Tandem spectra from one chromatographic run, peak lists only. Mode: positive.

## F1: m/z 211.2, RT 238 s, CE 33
109.0 6
118.9 4
126.9 4
135.1 4
135.9 4
137.0 3
148.2 8
149.0 78
150.0 3
151.1 5
153.2 4
164.0 5
165.1 14
166.0 7
167.0 6
169.0 6
174.2 4
175.1 18
177.9 46
178.9 33
180.0 5
181.1 3
182.3 4
183.1 7
192.2 34
193.1 100
194.2 21
195.3 4

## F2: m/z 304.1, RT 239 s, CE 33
111.1 3
133.0 5
134.0 29
134.9 58
136.1 37
137.0 3
163.0 2
199.1 25
219.2 5
247.2 2
257.2 7
258.3 5
267.2 2
271.2 3
272.2 8
273.2 6
285.3 32
286.4 54
287.0 100

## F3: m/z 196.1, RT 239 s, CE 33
149.1 6
150.0 100
162.9 10
163.8 46
177.1 4
178.1 3

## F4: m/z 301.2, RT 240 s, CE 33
132.1 3
133.0 100
134.0 74
270.2 6
271.4 8

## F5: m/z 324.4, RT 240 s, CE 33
172.1 5
189.3 5
190.2 49
191.1 8
293.3 18
294.2 100
295.3 25

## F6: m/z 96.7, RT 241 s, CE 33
68.9 1
77.9 1
78.9 1
96.8 100

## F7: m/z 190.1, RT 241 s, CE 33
155.1 5
172.8 100

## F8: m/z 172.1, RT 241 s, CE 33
109.0 7
137.1 3
154.1 100
155.0 5

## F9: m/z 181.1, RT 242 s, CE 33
131.9 7
133.0 71
134.0 100
134.9 22
149.1 5
161.1 3
162.2 8
163.0 38
164.0 3

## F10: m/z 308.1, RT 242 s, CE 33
273.1 4
289.2 3
291.1 100

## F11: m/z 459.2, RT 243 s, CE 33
133.0 3
135.1 14
175.2 27
193.1 43
211.1 100
231.1 3
423.1 15
441.3 7

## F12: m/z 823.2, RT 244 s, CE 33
285.2 2
303.3 4
506.4 16
538.3 68
583.4 3
611.4 7
627.4 43
628.4 21
629.5 6
641.7 3
643.0 9
643.6 12
659.3 100
660.3 45
661.4 13
668.5 9
699.8 5
700.4 21
772.9 4
773.6 21
777.5 2
789.4 13
790.4 10
791.4 33
803.5 8
805.4 68

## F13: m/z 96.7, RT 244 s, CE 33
69.0 1
96.9 100

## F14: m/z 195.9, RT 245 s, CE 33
134.0 4
135.0 2
163.0 26
163.9 100
177.1 10
178.1 7
179.1 4
181.9 4

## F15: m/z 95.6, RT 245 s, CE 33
94.9 60
95.9 100

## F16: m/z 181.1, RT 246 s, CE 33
125.0 3
132.0 2
133.0 23
134.0 29
135.1 7
162.3 3
163.1 100

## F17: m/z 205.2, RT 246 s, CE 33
148.9 9
169.0 11
170.1 27
172.9 2
186.0 49
186.9 100
187.9 8

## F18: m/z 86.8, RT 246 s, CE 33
69.0 2
86.8 100

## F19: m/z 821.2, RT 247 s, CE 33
285.2 3
303.3 8
583.5 4
627.4 44
641.4 26
659.4 100
789.6 6
803.4 27

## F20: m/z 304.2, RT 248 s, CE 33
199.0 15
285.3 5
286.8 100

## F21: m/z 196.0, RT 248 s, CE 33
134.1 5
135.1 3
163.2 31
164.0 100
167.1 3
177.0 9
178.0 8
179.1 4
181.6 6

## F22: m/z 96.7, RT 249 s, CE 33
55.0 1
96.9 100

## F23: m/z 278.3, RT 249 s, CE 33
90.9 15
105.0 14
117.0 19
155.0 12
179.1 2
191.1 10
205.1 3
233.2 100
234.2 19

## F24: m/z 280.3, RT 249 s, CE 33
90.9 10
91.9 6
104.9 9
106.0 6
116.9 10
118.0 9
149.0 6
155.1 5
156.0 8
191.2 4
192.1 9
204.8 15
206.1 3
233.3 16
234.2 100
235.2 8

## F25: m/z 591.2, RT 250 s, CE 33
233.3 3
278.3 100

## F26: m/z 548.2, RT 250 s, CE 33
367.4 3
369.2 2
385.2 7
387.3 3
516.3 2
530.4 22
531.3 100

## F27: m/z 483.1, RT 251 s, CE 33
163.0 4
215.1 3
241.1 6
259.2 9
273.1 15
291.2 100

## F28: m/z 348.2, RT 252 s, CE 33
209.0 8
227.1 3
313.3 10
331.0 100

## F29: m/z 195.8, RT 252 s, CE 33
133.9 53
135.0 28
136.0 5
163.0 25
163.9 100
177.1 10
178.1 6
179.1 3
182.0 3

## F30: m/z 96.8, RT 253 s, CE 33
96.0 100
96.9 80

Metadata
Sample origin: Nicotiana tabacum
Method: LC-MS positive ion mode, Thermo LTQ
Material: leaf
Strain: White Burley
Project: M-CMV infected Nicotiana tabacum
